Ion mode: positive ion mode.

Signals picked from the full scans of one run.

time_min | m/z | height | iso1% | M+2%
5.02 | 701.183 | 9.1e0 | - | -
5.03 | 331.066 | 1.0e1 | - | -
5.03 | 143.036 | 8.1e0 | - | -
5.04 | 569.812 | 3.0e1 | 67 | -
5.04 | 189.090 | 2.7e1 | - | -
5.04 | 193.082 | 1.1e1 | - | -
5.04 | 149.958 | 9.1e0 | - | -
5.04 | 241.887 | 8.1e0 | - | -
5.05 | 102.014 | 1.7e1 | - | -
5.06 | 208.945 | 7.1e0 | - | -
5.07 | 128.951 | 4.2e1 | - | -
5.07 | 594.263 | 1.7e1 | - | -
5.08 | 169.970 | 8.0e0 | - | -
5.09 | 186.956 | 4.7e1 | - | -
5.09 | 139.988 | 8.1e0 | - | -
5.11 | 110.017 | 2.0e1 | - | -
5.12 | 145.044 | 2.1e1 | - | -
5.12 | 401.151 | 7.1e0 | - | -
5.12 | 127.037 | 2.2e1 | - | -
5.12 | 100.506 | 1.6e1 | - | -
5.14 | 569.181 | 4.1e1 | - | -
5.14 | 788.188 | 2.0e1 | - | -
5.14 | 130.012 | 1.6e1 | - | -
5.15 | 552.248 | 3.8e1 | - | -
5.15 | 143.038 | 1.2e1 | - | -
5.16 | 393.200 | 1.4e1 | - | -
5.16 | 111.522 | 8.1e0 | - | -
5.17 | 117.933 | 8.2e0 | - | -
5.18 | 111.982 | 2.1e1 | - | -
5.18 | 639.174 | 5.5e1 | - | -
5.18 | 158.003 | 3.5e1 | - | -
5.19 | 128.950 | 3.9e1 | - | -
5.19 | 169.978 | 1.3e1 | - | -
5.21 | 503.189 | 1.4e1 | - | -
5.22 | 141.959 | 5.3e1 | - | -
5.22 | 112.015 | 2.3e1 | - | -
5.22 | 551.225 | 1.9e1 | - | -
5.23 | 158.000 | 2.6e1 | - | -
5.23 | 115.962 | 1.1e1 | - | -
5.23 | 803.161 | 7.1e0 | - | -
5.24 | 186.955 | 3.3e1 | - | -
5.25 | 113.965 | 5.5e1 | - | -
5.25 | 235.011 | 8.1e0 | - | -
5.26 | 341.138 | 7.6e0 | - | -
5.27 | 892.170 | 3.5e1 | - | -
5.27 | 875.179 | 2.4e1 | - | -
5.28 | 102.011 | 1.4e1 | - | -
5.29 | 158.004 | 2.3e1 | - | -
5.29 | 541.101 | 1.4e1 | - | -
5.29 | 844.158 | 1.1e1 | - | -
5.31 | 332.080 | 1.6e1 | - | -
5.31 | 758.174 | 1.1e1 | - | -
5.32 | 1040.174 | 2.6e1 | - | -
5.32 | 111.982 | 2.0e1 | - | -
5.32 | 1041.155 | 1.9e1 | - | -
5.33 | 464.115 | 3.9e1 | - | -
5.34 | 110.017 | 1.5e1 | - | -
5.34 | 114.979 | 1.0e1 | - | -
5.34 | 117.953 | 9.1e0 | - | -
5.34 | 805.254 | 9.1e0 | - | -
5.38 | 102.014 | 1.3e1 | - | -
5.39 | 102.096 | 1.0e1 | - | -
5.40 | 835.260 | 4.4e1 | - | -
5.43 | 111.986 | 2.4e1 | - | -
5.43 | 139.981 | 1.4e1 | - | -
5.44 | 143.038 | 1.1e1 | - | -
5.45 | 182.976 | 1.7e1 | - | -
5.46 | 128.952 | 5.1e1 | - | -
5.46 | 660.181 | 2.4e1 | - | -
5.48 | 102.010 | 1.6e1 | - | -
5.49 | 130.005 | 1.6e1 | - | -
5.50 | 102.094 | 1.0e1 | - | -
5.51 | 744.209 | 5.3e1 | - | -
5.51 | 114.966 | 1.2e1 | - | -
5.51 | 830.219 | 7.1e0 | - | -
5.52 | 112.957 | 1.4e1 | - | -
5.52 | 117.929 | 7.1e0 | - | -
5.53 | 745.187 | 4.6e1 | - | -
5.53 | 401.165 | 1.2e1 | - | -
5.53 | 191.111 | 7.1e0 | - | -
5.54 | 158.000 | 3.0e1 | - | -
5.54 | 714.201 | 2.5e1 | - | -
5.54 | 154.991 | 2.0e1 | - | -
5.54 | 711.174 | 1.6e1 | - | -
5.57 | 328.291 | 1.8e1 | - | -
5.57 | 102.091 | 1.4e1 | - | -
5.57 | 114.967 | 1.0e1 | - | -
5.58 | 835.245 | 2.9e1 | - | -
5.58 | 100.505 | 1.2e1 | - | -
5.60 | 186.957 | 4.3e1 | - | -
5.61 | 110.019 | 1.5e1 | - | -
5.63 | 186.953 | 3.0e1 | - | -
5.63 | 112.961 | 1.5e1 | - | -
5.63 | 182.980 | 1.1e1 | - | -
5.63 | 130.005 | 1.1e1 | - | -
5.65 | 660.199 | 4.8e1 | - | -
5.66 | 115.965 | 1.6e1 | - | -
5.66 | 156.972 | 1.0e1 | - | -
5.67 | 110.017 | 2.2e1 | - | -
5.69 | 169.977 | 2.1e1 | - | -
5.69 | 791.258 | 1.0e1 | - | -
5.71 | 145.931 | 1.6e1 | - | -
5.71 | 102.013 | 1.2e1 | - | -
5.71 | 114.965 | 9.1e0 | - | -
5.72 | 567.162 | 3.2e1 | - | -
5.72 | 184.981 | 8.1e0 | - | -
5.73 | 515.238 | 2.3e1 | - | -
5.74 | 772.195 | 1.8e1 | - | -
5.74 | 100.513 | 8.1e0 | - | -
5.75 | 145.925 | 1.3e1 | - | -
5.75 | 171.992 | 9.1e0 | - | -
5.76 | 157.997 | 2.9e1 | - | -
5.77 | 143.041 | 1.0e1 | - | -
5.78 | 213.146 | 4.3e1 | - | -
5.78 | 110.016 | 1.6e1 | - | -
5.80 | 130.968 | 5.8e1 | - | -
5.81 | 102.088 | 1.1e1 | - | -
5.83 | 579.138 | 3.1e1 | - | -
5.83 | 158.001 | 2.5e1 | - | -
5.83 | 114.969 | 1.5e1 | - | -
5.84 | 130.008 | 2.0e1 | - | -
5.86 | 111.982 | 1.8e1 | - | -
5.91 | 102.089 | 1.0e1 | - | -
5.91 | 1551.585 | 7.1e0 | - | -
5.92 | 237.953 | 3.2e1 | - | -
5.93 | 139.036 | 3.3e1 | - | -
5.94 | 323.129 | 7.1e0 | - | -
5.94 | 358.139 | 3.2e1 | - | -
5.94 | 102.011 | 1.7e1 | - | -
5.95 | 112.958 | 1.4e1 | - | -
5.96 | 130.005 | 1.4e1 | - | -
5.98 | 687.177 | 2.5e1 | - | -
5.99 | 1469.686 | 1.5e1 | - | -
5.99 | 159.964 | 1.4e1 | - | -
5.99 | 171.995 | 1.2e1 | - | -
5.99 | 100.505 | 8.1e0 | - | -
6.00 | 143.038 | 8.2e0 | - | -
6.00 | 143.955 | 7.1e0 | - | -
6.00 | 115.963 | 2.5e1 | - | -
6.00 | 689.192 | 1.1e1 | - | -
6.01 | 211.127 | 5.0e1 | - | -
6.01 | 158.004 | 2.8e1 | - | -
6.02 | 154.992 | 1.4e1 | - | -
6.02 | 1309.992 | 9.1e0 | - | -
6.03 | 130.010 | 1.5e1 | - | -
6.04 | 143.041 | 1.1e1 | - | -
6.05 | 631.166 | 2.3e1 | - | -
6.05 | 130.008 | 2.1e1 | - | -
6.07 | 112.950 | 9.4e0 | - | -
6.08 | 775.202 | 3.5e1 | - | -
6.09 | 141.956 | 3.9e1 | - | -
6.10 | 659.185 | 2.8e1 | - | -
6.10 | 110.017 | 2.1e1 | - | -
6.10 | 331.075 | 1.7e1 | - | -
6.10 | 1123.035 | 1.3e1 | - | -
6.10 | 100.505 | 1.3e1 | - | -
6.14 | 689.203 | 5.5e1 | - | -
6.14 | 102.010 | 1.4e1 | - | -
6.14 | 114.977 | 1.3e1 | - | -
6.17 | 102.089 | 8.1e0 | - | -
6.20 | 169.980 | 1.0e1 | - | -
6.21 | 112.016 | 2.7e1 | - | -
6.21 | 111.984 | 2.3e1 | - | -
6.22 | 111.517 | 7.1e0 | - | -
6.22 | 143.956 | 7.1e0 | - | -
6.23 | 100.504 | 1.2e1 | - | -
6.24 | 102.013 | 1.2e1 | - | -
6.24 | 1705.512 | 9.1e0 | - | -
6.25 | 115.963 | 2.2e1 | - | -
6.25 | 154.995 | 1.9e1 | - | -
6.26 | 115.071 | 1.3e1 | - | -
6.27 | 114.968 | 8.2e0 | - | -
6.27 | 145.933 | 1.5e1 | - | -
6.28 | 689.205 | 3.1e1 | - | -
6.28 | 165.980 | 8.1e0 | - | -
6.28 | 287.056 | 7.1e0 | - | -
6.29 | 139.025 | 7.6e0 | - | -
6.30 | 115.968 | 1.8e1 | - | -
6.30 | 690.194 | 1.3e1 | - | -
6.31 | 184.989 | 9.5e0 | - | -
6.32 | 236.939 | 1.0e1 | - | -
6.33 | 331.089 | 1.2e1 | - | -
6.33 | 1462.301 | 1.0e1 | - | -
6.33 | 186.956 | 4.4e1 | - | -
6.35 | 100.508 | 1.9e1 | - | -
6.38 | 158.003 | 3.5e1 | - | -
6.38 | 102.012 | 1.9e1 | - | -
6.38 | 112.017 | 3.0e1 | - | -
6.38 | 114.967 | 9.1e0 | - | -
6.39 | 110.018 | 2.1e1 | - | -
6.39 | 115.962 | 1.9e1 | - | -
6.40 | 111.517 | 1.0e1 | - | -
6.41 | 141.959 | 5.1e1 | - | -
6.43 | 115.966 | 1.7e1 | - | -
6.44 | 159.968 | 1.5e1 | - | -
6.44 | 130.009 | 1.2e1 | - | -
6.44 | 195.140 | 2.0e1 | - | -
6.44 | 171.998 | 1.3e1 | - | -
6.45 | 158.000 | 2.9e1 | - | -
6.45 | 325.099 | 8.1e0 | - | -
6.47 | 111.983 | 2.5e1 | - | -
6.47 | 102.091 | 1.1e1 | - | -
6.50 | 419.088 | 2.2e1 | - | -
6.51 | 111.519 | 9.1e0 | - | -
6.52 | 186.957 | 4.3e1 | - | -
6.52 | 112.015 | 3.4e1 | - | -
6.53 | 143.958 | 1.2e1 | - | -
6.53 | 116.975 | 7.1e0 | - | -
6.54 | 100.512 | 1.7e1 | - | -
6.55 | 102.012 | 1.5e1 | - | -
6.55 | 115.968 | 1.3e1 | - | -
6.55 | 111.980 | 2.6e1 | - | -
6.55 | 143.961 | 1.3e1 | - | -
6.56 | 169.978 | 1.8e1 | - | -
6.56 | 114.971 | 1.1e1 | - | -
6.57 | 117.930 | 8.7e0 | - | -
6.58 | 115.964 | 1.7e1 | - | -
6.60 | 116.979 | 7.1e0 | - | -
6.61 | 258.889 | 9.1e0 | - | -
6.66 | 159.966 | 1.8e1 | - | -
6.66 | 171.993 | 1.3e1 | - | -
6.66 | 117.962 | 9.1e0 | - | -
6.66 | 128.949 | 5.1e1 | - | -
6.66 | 112.961 | 9.9e0 | - | -
6.67 | 130.007 | 1.8e1 | - | -
6.69 | 139.985 | 1.5e1 | - | -
6.71 | 186.960 | 3.7e1 | - | -
6.71 | 110.016 | 2.2e1 | - | -
6.71 | 115.965 | 1.8e1 | - | -
6.71 | 182.982 | 1.4e1 | - | -
6.71 | 112.521 | 7.1e0 | - | -
6.71 | 158.002 | 3.5e1 | - | -
6.72 | 154.994 | 2.2e1 | - | -
6.72 | 241.886 | 1.2e1 | - | -
6.72 | 111.518 | 1.1e1 | - | -
6.75 | 130.968 | 5.7e1 | - | -
6.75 | 111.984 | 2.3e1 | - | -
6.75 | 156.966 | 1.0e1 | - | -
6.75 | 184.980 | 7.4e0 | - | -
6.76 | 141.960 | 5.8e1 | - | -
6.76 | 140.991 | 8.1e0 | - | -
6.77 | 145.930 | 1.3e1 | - | -
6.79 | 158.000 | 3.7e1 | - | -
6.81 | 114.966 | 1.0e1 | - | -
6.81 | 102.093 | 8.1e0 | - | -
6.81 | 139.019 | 7.1e0 | - | -
6.82 | 285.164 | 1.9e1 | - | -
6.82 | 145.954 | 8.1e0 | - | -
6.82 | 112.959 | 1.6e1 | - | -
6.82 | 143.959 | 1.2e1 | - | -
6.83 | 115.970 | 1.6e1 | - | -
6.85 | 114.970 | 1.1e1 | - | -
6.88 | 130.007 | 1.9e1 | - | -
6.88 | 102.014 | 1.7e1 | - | -
6.89 | 158.003 | 3.3e1 | - | -
6.90 | 137.982 | 8.1e0 | - | -
6.91 | 112.518 | 7.1e0 | - | -
6.93 | 110.020 | 2.0e1 | - | -
6.93 | 154.993 | 1.9e1 | - | -
6.94 | 111.982 | 2.3e1 | - | -
6.94 | 112.957 | 1.7e1 | - | -
6.94 | 171.993 | 1.2e1 | - | -
6.95 | 139.981 | 1.6e1 | - | -
6.96 | 100.505 | 1.2e1 | - | -
6.96 | 143.039 | 1.0e1 | - | -
6.96 | 117.934 | 7.1e0 | - | -
6.97 | 102.012 | 1.7e1 | - | -
6.99 | 128.952 | 5.6e1 | - | -
6.99 | 141.961 | 5.1e1 | - | -
6.99 | 186.954 | 4.9e1 | - | -
6.99 | 102.016 | 1.4e1 | - | -
7.01 | 112.018 | 3.3e1 | - | -
7.01 | 171.993 | 1.7e1 | - | -
7.01 | 184.979 | 1.1e1 | - | -
7.01 | 241.889 | 9.1e0 | - | -
7.02 | 111.518 | 1.2e1 | - | -
7.02 | 143.960 | 9.1e0 | - | -
7.03 | 557.167 | 2.3e1 | - | -
7.03 | 154.989 | 1.5e1 | - | -
7.03 | 616.285 | 1.2e1 | - | -
7.04 | 497.139 | 5.3e1 | 25 | -
7.05 | 141.957 | 5.0e1 | - | -
7.05 | 112.014 | 3.1e1 | - | -
7.05 | 258.889 | 1.5e1 | - | -
7.07 | 169.976 | 1.5e1 | - | -
7.07 | 145.930 | 1.4e1 | - | -
7.08 | 112.960 | 1.7e1 | - | -
7.08 | 130.004 | 1.7e1 | - | -
7.08 | 143.032 | 8.1e0 | - | -
7.09 | 332.078 | 5.4e1 | - | -
7.09 | 110.017 | 2.5e1 | - | -
7.09 | 149.949 | 8.1e0 | - | -
7.10 | 102.093 | 7.1e0 | - | -
7.11 | 130.010 | 1.8e1 | - | -
7.12 | 111.985 | 1.7e1 | - | -
7.13 | 115.963 | 1.5e1 | - | -
7.13 | 714.075 | 1.0e1 | - | -
7.15 | 241.103 | 7.1e0 | - | -
7.15 | 352.222 | 5.1e1 | - | -
7.15 | 159.117 | 2.7e1 | - | -
7.15 | 1461.285 | 1.0e1 | - | -
7.16 | 308.087 | 9.1e0 | - | -
7.16 | 236.168 | 7.1e0 | - | -
7.17 | 141.962 | 4.8e1 | - | -
7.17 | 257.188 | 4.1e1 | - | -
7.17 | 346.257 | 2.0e1 | - | -
7.17 | 663.397 | 8.1e0 | - | -
7.18 | 157.999 | 2.6e1 | - | -
7.18 | 133.099 | 1.9e1 | - | -
7.18 | 353.215 | 1.3e1 | - | -
7.19 | 365.130 | 4.9e1 | - | -
7.19 | 267.067 | 3.2e1 | - | -
7.19 | 603.420 | 1.9e1 | - | -
7.19 | 167.142 | 1.7e1 | - | -
7.19 | 363.158 | 1.5e1 | - | -
7.19 | 706.354 | 1.4e1 | - | -
7.19 | 693.338 | 7.1e0 | - | -
7.20 | 681.400 | 5.4e1 | 34 | -
7.20 | 177.125 | 3.0e1 | - | -
7.20 | 367.175 | 2.9e1 | - | -
7.20 | 386.142 | 1.7e1 | - | -
7.20 | 150.137 | 1.4e1 | - | -
7.20 | 239.181 | 1.3e1 | - | -
7.20 | 145.922 | 9.4e0 | - | -
7.20 | 111.516 | 9.1e0 | - | -
7.20 | 156.966 | 1.0e1 | - | -
7.22 | 169.974 | 1.2e1 | - | -
7.23 | 159.970 | 1.4e1 | - | -
7.24 | 498.146 | 1.7e1 | - | -
7.24 | 114.968 | 1.0e1 | - | -
7.25 | 497.136 | 5.2e1 | - | -
7.25 | 128.951 | 5.1e1 | - | -
7.25 | 145.930 | 1.2e1 | - | -
7.25 | 258.888 | 1.2e1 | - | -
7.25 | 182.978 | 1.1e1 | - | -
7.26 | 141.956 | 4.9e1 | - | -
7.26 | 186.957 | 4.7e1 | - | -
7.26 | 158.003 | 2.9e1 | - | -
7.28 | 115.961 | 1.5e1 | - | -
7.29 | 112.016 | 3.5e1 | - | -
7.31 | 141.960 | 5.7e1 | - | -
7.31 | 186.954 | 4.4e1 | - | -
7.31 | 115.966 | 2.0e1 | - | -
7.32 | 100.508 | 1.7e1 | - | -
7.33 | 130.969 | 5.6e1 | - | -
7.33 | 130.008 | 1.2e1 | - | -
7.34 | 159.966 | 1.4e1 | - | -
7.35 | 100.012 | 7.1e0 | - | -
7.36 | 111.983 | 2.2e1 | - | -
7.37 | 117.958 | 1.1e1 | - | -
7.37 | 102.090 | 1.2e1 | - | -
7.38 | 171.990 | 1.3e1 | - | -
7.38 | 141.005 | 7.1e0 | - | -
7.39 | 128.953 | 5.7e1 | - | -
7.40 | 157.998 | 3.1e1 | - | -
7.40 | 130.014 | 1.4e1 | - | -
7.42 | 226.179 | 2.6e1 | - | -
7.42 | 102.095 | 1.3e1 | - | -
7.42 | 303.885 | 8.1e0 | - | -
7.42 | 112.516 | 8.1e0 | - | -
7.43 | 126.962 | 7.1e0 | - | -
7.44 | 182.980 | 1.4e1 | - | -
7.45 | 112.016 | 3.6e1 | - | -
7.45 | 140.993 | 1.1e1 | - | -
7.46 | 143.957 | 1.2e1 | - | -
7.48 | 110.018 | 2.7e1 | - | -
7.48 | 115.962 | 1.5e1 | - | -
7.48 | 111.516 | 9.5e0 | - | -
7.48 | 449.249 | 9.1e0 | - | -
7.48 | 112.952 | 1.2e1 | - | -
7.49 | 186.956 | 4.7e1 | - | -
7.51 | 171.995 | 1.7e1 | - | -
7.52 | 130.966 | 5.9e1 | - | -
7.52 | 467.266 | 1.7e1 | - | -
7.53 | 285.064 | 1.5e1 | - | -
7.53 | 105.068 | 7.1e0 | - | -
7.53 | 323.079 | 3.5e1 | - | -
7.53 | 111.981 | 2.2e1 | - | -
7.54 | 283.062 | 2.1e1 | - | -
7.54 | 238.063 | 2.0e1 | - | -
7.55 | 114.970 | 8.2e0 | - | -
7.55 | 148.120 | 7.1e0 | - | -
7.56 | 143.960 | 1.4e1 | - | -
7.58 | 139.992 | 1.7e1 | - | -
7.58 | 111.516 | 7.1e0 | - | -
7.59 | 719.389 | 2.4e1 | - | -
7.59 | 117.958 | 1.4e1 | - | -
7.59 | 376.298 | 5.1e1 | - | -
7.59 | 177.131 | 3.3e1 | - | -
7.59 | 348.271 | 2.4e1 | - | -
7.59 | 251.078 | 1.5e1 | - | -
7.61 | 389.164 | 2.7e1 | - | -
7.61 | 171.994 | 1.0e1 | - | -
7.61 | 1102.548 | 7.1e0 | - | -
7.61 | 112.515 | 7.1e0 | - | -
7.62 | 387.164 | 5.5e1 | - | -
7.62 | 362.294 | 3.6e1 | - | -
7.62 | 377.309 | 1.3e1 | - | -
7.62 | 401.204 | 1.0e1 | - | -
7.63 | 685.439 | 3.4e1 | - | -
